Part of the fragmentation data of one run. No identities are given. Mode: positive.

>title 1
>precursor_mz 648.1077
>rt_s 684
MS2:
- mz = 648.106 RelativeIntensity = 100
- mz = 351.227 RelativeIntensity = 3

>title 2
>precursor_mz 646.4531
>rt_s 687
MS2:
- mz = 632.426 RelativeIntensity = 63
- mz = 621.413 RelativeIntensity = 67
- mz = 563.383 RelativeIntensity = 63
- mz = 505.331 RelativeIntensity = 60
- mz = 496.832 RelativeIntensity = 45
- mz = 496.328 RelativeIntensity = 47
- mz = 447.289 RelativeIntensity = 44
- mz = 438.293 RelativeIntensity = 59
- mz = 409.270 RelativeIntensity = 100
- mz = 351.226 RelativeIntensity = 74

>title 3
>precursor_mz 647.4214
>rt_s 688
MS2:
- mz = 647.425 RelativeIntensity = 100
- mz = 632.755 RelativeIntensity = 5
- mz = 622.425 RelativeIntensity = 5
- mz = 621.401 RelativeIntensity = 4
- mz = 505.340 RelativeIntensity = 4
- mz = 496.330 RelativeIntensity = 4
- mz = 447.289 RelativeIntensity = 6
- mz = 438.283 RelativeIntensity = 5
- mz = 394.245 RelativeIntensity = 4
- mz = 389.259 RelativeIntensity = 5
- mz = 313.198 RelativeIntensity = 4
- mz = 268.813 RelativeIntensity = 4
- mz = 184.888 RelativeIntensity = 4
- mz = 175.132 RelativeIntensity = 5
- mz = 157.107 RelativeIntensity = 3

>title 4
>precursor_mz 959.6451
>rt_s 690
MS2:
- mz = 959.638 RelativeIntensity = 100
- mz = 957.662 RelativeIntensity = 4
- mz = 957.157 RelativeIntensity = 3
- mz = 823.532 RelativeIntensity = 2
- mz = 765.500 RelativeIntensity = 4
- mz = 591.376 RelativeIntensity = 3
- mz = 533.339 RelativeIntensity = 3
- mz = 475.290 RelativeIntensity = 3
- mz = 87.040 RelativeIntensity = 2

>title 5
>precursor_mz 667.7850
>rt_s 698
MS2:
- mz = 667.786 RelativeIntensity = 100
- mz = 651.777 RelativeIntensity = 5
- mz = 651.430 RelativeIntensity = 3
- mz = 467.317 RelativeIntensity = 3
- mz = 438.281 RelativeIntensity = 3
- mz = 417.253 RelativeIntensity = 3

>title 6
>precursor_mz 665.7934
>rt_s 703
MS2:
- mz = 652.432 RelativeIntensity = 42
- mz = 652.105 RelativeIntensity = 100
- mz = 651.769 RelativeIntensity = 61
- mz = 651.431 RelativeIntensity = 72
- mz = 591.370 RelativeIntensity = 54
- mz = 563.371 RelativeIntensity = 37
- mz = 525.348 RelativeIntensity = 34
- mz = 496.332 RelativeIntensity = 45
- mz = 468.301 RelativeIntensity = 47
- mz = 467.313 RelativeIntensity = 37
- mz = 458.305 RelativeIntensity = 37
- mz = 452.289 RelativeIntensity = 39
- mz = 447.294 RelativeIntensity = 54
- mz = 438.288 RelativeIntensity = 56
- mz = 423.264 RelativeIntensity = 59
- mz = 417.243 RelativeIntensity = 35
- mz = 409.264 RelativeIntensity = 78
- mz = 351.732 RelativeIntensity = 38
- mz = 176.070 RelativeIntensity = 45
- mz = 157.118 RelativeIntensity = 50

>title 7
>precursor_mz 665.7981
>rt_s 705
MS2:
- mz = 663.466 RelativeIntensity = 35
- mz = 651.773 RelativeIntensity = 84
- mz = 651.433 RelativeIntensity = 100
- mz = 496.326 RelativeIntensity = 38
- mz = 452.292 RelativeIntensity = 41
- mz = 447.296 RelativeIntensity = 89
- mz = 176.068 RelativeIntensity = 51
- mz = 136.052 RelativeIntensity = 40
- mz = 135.002 RelativeIntensity = 65
- mz = 99.081 RelativeIntensity = 35

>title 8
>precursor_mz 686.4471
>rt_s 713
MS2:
- mz = 686.452 RelativeIntensity = 100
- mz = 683.439 RelativeIntensity = 4
- mz = 671.116 RelativeIntensity = 7
- mz = 670.771 RelativeIntensity = 5
- mz = 475.288 RelativeIntensity = 5
- mz = 452.285 RelativeIntensity = 3
- mz = 158.969 RelativeIntensity = 3

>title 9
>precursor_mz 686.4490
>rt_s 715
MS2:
- mz = 686.451 RelativeIntensity = 100
- mz = 683.438 RelativeIntensity = 4
- mz = 671.106 RelativeIntensity = 4
- mz = 670.783 RelativeIntensity = 4
- mz = 670.749 RelativeIntensity = 3
- mz = 539.346 RelativeIntensity = 2
- mz = 475.285 RelativeIntensity = 3
- mz = 423.261 RelativeIntensity = 3
- mz = 365.218 RelativeIntensity = 2
- mz = 135.004 RelativeIntensity = 2

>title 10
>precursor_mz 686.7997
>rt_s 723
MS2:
- mz = 686.799 RelativeIntensity = 100
- mz = 679.458 RelativeIntensity = 2
- mz = 671.117 RelativeIntensity = 2
- mz = 621.419 RelativeIntensity = 2
- mz = 563.380 RelativeIntensity = 2
- mz = 554.875 RelativeIntensity = 2
- mz = 505.328 RelativeIntensity = 2
- mz = 467.307 RelativeIntensity = 2
- mz = 438.288 RelativeIntensity = 3
- mz = 380.247 RelativeIntensity = 2

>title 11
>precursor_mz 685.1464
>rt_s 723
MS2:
- mz = 683.442 RelativeIntensity = 100
- mz = 671.449 RelativeIntensity = 57
- mz = 651.776 RelativeIntensity = 68
- mz = 621.422 RelativeIntensity = 56
- mz = 505.336 RelativeIntensity = 64
- mz = 496.326 RelativeIntensity = 68
- mz = 467.305 RelativeIntensity = 82
- mz = 409.266 RelativeIntensity = 92
- mz = 322.200 RelativeIntensity = 62
- mz = 255.162 RelativeIntensity = 66
- mz = 176.066 RelativeIntensity = 79
- mz = 135.003 RelativeIntensity = 88

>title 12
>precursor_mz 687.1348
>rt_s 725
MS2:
- mz = 687.136 RelativeIntensity = 100
- mz = 685.437 RelativeIntensity = 12
- mz = 438.280 RelativeIntensity = 2
- mz = 437.283 RelativeIntensity = 2
- mz = 409.269 RelativeIntensity = 3
- mz = 176.068 RelativeIntensity = 2
- mz = 135.000 RelativeIntensity = 2

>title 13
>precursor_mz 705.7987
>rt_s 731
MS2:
- mz = 705.799 RelativeIntensity = 100
- mz = 703.549 RelativeIntensity = 9
- mz = 691.138 RelativeIntensity = 4
- mz = 690.798 RelativeIntensity = 3
- mz = 690.471 RelativeIntensity = 6
- mz = 690.126 RelativeIntensity = 5
- mz = 687.134 RelativeIntensity = 5
- mz = 649.408 RelativeIntensity = 5
- mz = 510.331 RelativeIntensity = 3
- mz = 475.295 RelativeIntensity = 6
- mz = 176.067 RelativeIntensity = 4
- mz = 162.052 RelativeIntensity = 4

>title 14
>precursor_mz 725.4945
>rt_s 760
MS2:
- mz = 725.492 RelativeIntensity = 100
- mz = 685.445 RelativeIntensity = 8
- mz = 632.406 RelativeIntensity = 5
- mz = 135.004 RelativeIntensity = 5

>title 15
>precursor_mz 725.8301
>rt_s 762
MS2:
- mz = 725.832 RelativeIntensity = 100
- mz = 686.440 RelativeIntensity = 4
- mz = 685.440 RelativeIntensity = 4
- mz = 467.310 RelativeIntensity = 4
- mz = 176.066 RelativeIntensity = 8
- mz = 135.006 RelativeIntensity = 4

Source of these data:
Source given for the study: food metagenome
Acquired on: maXis
Run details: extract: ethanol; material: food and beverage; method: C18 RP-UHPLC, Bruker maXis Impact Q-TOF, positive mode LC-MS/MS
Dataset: Global Foodomics dataset 3500
Repository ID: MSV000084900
